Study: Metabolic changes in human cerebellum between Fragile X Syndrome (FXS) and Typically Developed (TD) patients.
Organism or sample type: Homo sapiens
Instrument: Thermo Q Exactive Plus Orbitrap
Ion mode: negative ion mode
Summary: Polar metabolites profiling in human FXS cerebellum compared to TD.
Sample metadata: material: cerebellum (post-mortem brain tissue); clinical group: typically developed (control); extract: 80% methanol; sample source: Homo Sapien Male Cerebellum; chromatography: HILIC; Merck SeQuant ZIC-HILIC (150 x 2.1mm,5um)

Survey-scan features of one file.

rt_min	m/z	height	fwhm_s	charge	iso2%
12.97	174.101	1.3e5	17	-	-
12.97	211.060	1.1e5	22	-	-
12.97	91.029	1.1e5	19	-	-
12.97	136.051	1.1e5	12	-	-
12.97	157.051	1.0e5	22	-	-
12.97	130.040	8.7e4	20	-	-
12.97	189.078	7.4e4	26	-	-
12.97	211.029	6.0e4	17	-	-
12.97	93.008	4.1e4	9	-	-
12.97	341.192	3.6e4	12	-	-
12.97	150.030	2.9e4	17	-	-
12.97	236.100	2.9e4	12	-	-
12.97	543.312	2.8e4	12	1	-
12.98	521.328	1.4e5	12	-	-
12.98	403.136	6.2e4	16	-	-
13.00	258.082	2.5e5	12	-	-
13.00	80.964	2.5e5	12	-	-
13.00	347.216	2.1e5	13	1	-
13.00	148.051	1.7e5	23	-	-
13.00	134.035	1.1e5	25	-	-
13.00	273.030	1.0e5	12	-	-
13.00	118.040	7.7e4	22	-	-
13.00	107.043	7.2e4	12	-	-
13.00	391.180	6.7e4	17	-	-
13.00	170.996	6.5e4	61	-	-
13.00	172.062	5.3e4	19	-	-
13.00	138.066	4.7e4	14	-	-
13.00	341.109	4.7e4	14	-	-
13.00	214.073	3.5e4	9	-	-
13.00	146.071	3.4e4	14	-	-
13.00	116.024	3.3e4	10	-	-
13.00	251.094	3.3e4	23	-	-
13.00	200.094	3.3e4	10	-	-
13.00	114.055	3.1e4	54	-	-
13.00	203.093	2.8e4	9	-	-
13.00	639.265	2.8e4	10	1	-
13.00	384.193	6.9e4	16	1	-
13.00	577.248	4.3e4	13	1	44
13.02	235.079	8.7e4	27	-	-
13.02	216.089	4.7e4	25	-	-
13.02	407.154	3.0e4	19	-	-
13.04	91.021	2.6e5	7	-	-
13.04	313.007	5.3e4	28	-	-
13.04	228.089	4.3e4	12	-	-
13.04	188.057	3.1e4	19	-	-
13.07	121.028	2.6e5	10	-	-
13.07	145.051	2.3e5	25	-	-
13.07	115.039	2.2e5	33	-	-
13.07	84.008	1.8e5	61	-	-
13.07	120.065	1.6e5	39	-	-
13.07	92.928	1.4e5	36	-	-
13.07	74.023	8.7e4	164	-	-
13.07	186.078	8.5e4	12	-	-
13.07	293.064	8.2e4	24	-	-
13.07	147.067	7.5e4	23	-	-
13.07	229.024	6.1e4	19	-	-
13.07	202.073	5.2e4	22	-	-
13.07	198.078	5.2e4	25	-	-
13.07	201.077	3.5e4	12	-	-
13.07	164.046	3.4e4	9	-	-
13.07	184.062	3.2e4	10	-	-
13.07	158.046	2.9e4	9	-	-
13.09	178.059	9.1e4	23	-	-
13.09	152.046	4.9e4	19	-	-
13.14	129.055	1.9e5	70	-	-
13.14	101.060	1.7e5	28	-	-
13.14	134.894	1.3e5	7	-	-
13.14	116.923	3.0e4	10	-	-
13.21	114.933	2.4e5	81	-	-
13.21	91.029	6.1e4	6	-	-
13.24	116.932	3.8e4	29	-	-
13.24	140.071	3.4e4	187	-	-
13.24	134.912	3.3e4	131	-	-
13.29	84.008	1.6e5	17	-	-
13.29	116.923	3.2e4	12	-	-
13.31	148.051	2.5e5	4	-	-
13.31	163.062	2.4e5	6	-	-
13.31	122.035	2.3e5	6	-	-
13.31	131.035	2.3e5	4	-	-
13.31	136.051	1.8e5	7	-	-
13.31	157.051	1.7e5	6	-	-
13.31	134.035	1.6e5	6	-	-
13.31	133.051	1.6e5	6	-	-
13.31	159.067	1.5e5	7	-	-
13.31	186.078	1.5e5	6	-	-
13.31	118.926	1.4e5	74	-	-
13.31	175.062	1.4e5	6	-	-
13.31	92.024	1.4e5	10	-	-
13.31	150.066	1.3e5	7	-	-
13.31	130.040	1.2e5	9	-	-
13.31	189.077	1.1e5	6	-	-
13.31	118.040	1.1e5	7	-	-
13.31	124.051	1.1e5	7	-	-
13.31	147.067	1.1e5	6	-	-
13.31	105.045	1.0e5	10	-	-
13.31	162.066	1.0e5	10	-	-
13.31	172.062	1.0e5	6	-	-
13.31	202.073	1.0e5	6	-	-
13.31	177.077	9.9e4	6	-	-
13.31	149.046	8.9e4	7	-	-
13.31	160.051	8.8e4	6	-	-
13.31	187.062	7.9e4	6	-	-
13.31	198.078	7.6e4	6	-	-
13.31	110.035	7.1e4	7	-	-
13.31	108.019	7.1e4	6	-	-
13.31	133.040	6.7e4	6	-	-
13.31	190.073	6.4e4	6	-	-
13.31	146.035	6.3e4	6	-	-
13.31	184.062	6.3e4	6	-	-
13.31	144.056	6.2e4	7	-	-
13.31	214.073	6.2e4	4	-	-
13.31	146.071	5.9e4	6	-	-
13.31	166.061	5.8e4	6	-	-
13.31	216.089	5.7e4	7	-	-
13.31	152.046	5.7e4	6	-	-
13.31	173.046	5.5e4	7	-	-
13.31	164.046	5.2e4	4	-	-
13.31	201.078	5.1e4	7	-	-
13.31	228.089	4.9e4	3	-	-
13.31	188.057	4.2e4	6	-	-
13.31	213.089	4.2e4	9	-	-
13.31	225.089	4.1e4	5	-	-
13.31	191.057	3.9e4	4	-	-
13.31	243.100	3.8e4	3	-	-
13.31	242.105	3.5e4	4	-	-
13.31	179.056	3.5e4	25	-	-
13.31	174.066	3.4e4	6	-	-
13.31	138.030	3.4e4	6	-	-
13.31	230.105	3.3e4	3	-	-
13.31	229.084	3.1e4	4	-	-
13.31	151.050	3.0e4	12	-	-
13.31	240.089	2.9e4	3	-	-
13.31	237.089	2.9e4	4	-	-
13.33	83.024	2.0e5	17	-	-
13.33	123.019	3.4e4	10	-	-
13.33	134.071	3.3e4	10	-	-
13.33	151.039	3.2e4	88	-	-
13.36	146.024	2.5e5	129	-	-
13.36	143.070	1.4e5	7	-	-
13.41	134.894	2.2e5	19	-	-
13.41	100.984	1.8e5	80	-	-
13.41	134.922	9.0e4	179	-	-
13.41	220.178	3.2e4	19	-	-
13.41	116.933	3.2e4	6	-	-
13.41	183.138	3.1e4	48	-	-
13.41	74.992	3.0e4	28	-	-
13.43	135.894	3.1e4	41	-	-
13.46	131.035	7.3e4	10	-	-
13.53	84.008	1.7e5	12	-	-
13.53	94.992	1.6e5	71	-	-
13.53	91.039	1.0e5	78	-	-
13.55	134.894	2.0e5	19	-	-
13.55	100.984	1.6e5	12	-	-
13.58	150.066	8.5e4	7	-	-
13.58	196.894	2.9e4	86	-	-
13.60	131.035	9.1e4	7	-	-
13.60	93.008	5.2e4	7	-	-
13.60	160.051	4.7e4	10	-	-
13.60	173.046	4.4e4	12	-	-
13.60	116.024	3.6e4	9	-	-
13.60	144.056	3.4e4	17	-	-
13.60	164.046	3.3e4	10	-	-
13.60	214.073	3.3e4	7	-	-
13.60	210.078	3.0e4	10	-	-
13.60	133.040	3.0e4	9	-	-
13.60	191.057	3.0e4	9	-	-
13.62	92.928	1.7e5	23	-	-
13.62	143.070	1.5e5	13	-	-
13.62	152.046	4.3e4	7	-	-
13.62	190.073	3.5e4	10	-	-
13.62	146.071	3.3e4	10	-	-
13.62	135.055	3.0e4	10	-	-
13.62	138.030	2.8e4	10	-	-
13.65	201.906	3.4e4	99	-	-
13.67	115.050	3.0e4	23	-	-
13.67	99.008	2.9e4	93	-	-
13.75	83.024	1.9e5	19	-	-
13.75	84.008	1.6e5	15	-	-
13.75	91.029	9.8e4	7	-	-
13.77	115.039	2.0e5	44	-	-
13.77	136.051	1.3e5	6	-	-
13.77	114.950	2.8e4	6	-	-
13.79	146.024	2.3e5	84	-	-
13.87	122.035	2.1e5	6	-	-
13.87	136.051	1.9e5	4	-	-
13.87	91.029	1.5e5	15	-	-
13.87	131.035	1.1e5	6	-	-
13.87	150.066	1.0e5	16	-	-
13.94	191.019	3.0e4	12	-	-
13.99	131.035	9.3e4	6	-	-
13.99	160.051	4.2e4	6	-	-
13.99	146.035	3.9e4	12	-	-
13.99	206.163	3.1e4	99	-	-
14.01	84.008	1.5e5	9	-	-
14.04	92.928	1.7e5	55	-	-
14.06	127.050	3.1e4	36	-	-
14.06	151.062	2.8e4	6	-	-
14.08	115.039	2.1e5	6	-	-
14.11	100.984	1.7e5	32	-	-
14.11	161.913	1.1e5	166	-	-
